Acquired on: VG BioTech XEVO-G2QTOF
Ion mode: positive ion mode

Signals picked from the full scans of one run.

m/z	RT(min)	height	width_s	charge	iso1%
163.036	6.69	1.2e2	2	-	-
139.111	6.69	1.7e2	6	-	-
147.931	6.69	1.5e2	7	-	-
183.139	6.69	1.4e2	5	-	-
441.310	6.70	1.5e2	5	-	-
403.143	6.70	1.3e2	5	-	-
406.283	6.70	2.0e2	4	-	-
273.223	6.73	2.2e2	4	-	-
567.229	6.73	1.8e2	5	-	-
90.501	6.73	1.3e2	5	-	-
441.294	6.74	1.9e2	5	-	-
158.002	6.74	1.8e2	3	-	-
186.957	6.75	2.0e2	9	-	-
184.986	6.75	3.3e2	6	-	-
113.018	6.75	1.4e2	4	-	-
517.217	6.76	4.1e2	2	-	-
517.227	6.76	3.7e2	3	-	-
535.239	6.76	2.1e2	3	-	-
153.125	6.76	1.8e2	2	-	-
564.371	6.76	1.5e2	1	-	-
190.959	6.77	2.0e2	2	-	-
149.936	6.77	1.4e2	1	-	-
455.283	6.77	2.3e2	1	-	-
564.353	6.77	1.6e2	3	-	-
171.989	6.77	1.2e2	1	-	-
91.503	6.77	1.2e2	3	-	-
169.974	6.77	2.1e2	1	-	-
469.262	6.77	1.7e2	1	-	-
223.986	6.78	1.8e2	5	-	-
113.016	6.78	1.7e2	3	-	-
169.978	6.78	3.3e2	3	-	-
449.230	6.78	3.1e2	3	-	-
142.123	6.78	2.6e2	5	-	-
169.089	6.78	2.4e2	2	-	-
158.005	6.78	1.4e2	2	-	-
158.003	6.78	1.7e2	5	-	-
182.980	6.78	1.2e2	2	-	-
148.060	6.79	1.8e2	4	-	-
564.342	6.79	1.3e2	2	-	-
130.050	6.79	1.7e2	3	-	-
197.156	6.79	1.4e2	2	-	-
749.375	6.80	1.3e2	1	-	-
241.178	6.80	1.2e2	4	-	-
441.299	6.80	1.8e2	2	-	-
295.227	6.80	1.6e2	1	-	-
284.171	6.80	1.6e2	3	-	-
147.927	6.80	1.2e2	3	-	-
154.990	6.81	2.0e2	4	-	-
532.329	6.81	1.4e2	1	-	-
689.354	6.81	1.3e2	1	-	-
195.990	6.81	1.1e2	2	-	-
405.269	6.81	1.8e2	3	-	-
190.961	6.81	1.6e2	2	-	-
139.987	6.82	2.3e2	3	-	-
149.930	6.82	1.6e2	2	-	-
295.237	6.82	1.5e2	2	-	-
438.276	6.82	3.0e2	3	-	-
567.230	6.82	2.4e2	1	1	51
511.246	6.82	1.9e2	2	1	50
265.164	6.82	1.7e2	2	-	-
454.254	6.82	1.4e2	2	-	-
167.142	6.82	1.2e2	1	-	-
490.309	6.82	3.4e2	2	-	-
110.019	6.82	3.0e2	9	-	-
454.269	6.83	2.5e2	2	-	-
491.323	6.83	1.9e2	2	-	-
163.041	6.83	1.6e2	3	-	-
436.251	6.83	1.2e2	3	-	-
534.351	6.83	1.7e2	2	-	-
527.230	6.83	1.6e2	2	-	-
268.177	6.83	1.2e2	2	-	-
228.196	6.84	2.1e2	10	-	-
112.518	6.84	1.2e2	3	-	-
171.147	6.84	1.7e2	2	-	-
456.287	6.84	1.3e2	1	-	-
489.303	6.84	1.2e2	2	-	-
130.966	6.84	2.1e2	11	-	-
567.222	6.84	2.0e2	2	-	-
419.268	6.84	1.6e2	1	-	-
567.250	6.84	1.5e2	2	-	-
182.982	6.84	1.2e2	4	-	-
527.239	6.85	2.1e2	8	-	-
530.328	6.85	1.5e2	6	-	-
435.259	6.85	2.2e2	6	-	-
113.015	6.86	1.3e2	6	-	-
530.316	6.90	3.3e2	8	-	-
634.324	6.90	2.6e2	7	-	-
509.265	6.90	1.6e2	7	-	-
531.309	6.90	1.6e2	6	-	-
996.500	6.93	3.9e2	7	-	-
1018.590	6.93	3.8e2	6	-	-
509.251	6.93	3.0e2	7	-	-
305.115	6.93	2.6e2	7	-	-
304.618	6.93	2.4e2	8	-	-
633.338	6.93	2.1e2	7	-	-
151.074	6.93	1.5e2	7	-	-
274.616	6.94	3.2e2	7	-	-
415.238	6.94	2.5e2	8	-	-
195.993	6.94	1.5e2	8	-	-
557.320	6.94	1.4e2	8	-	-
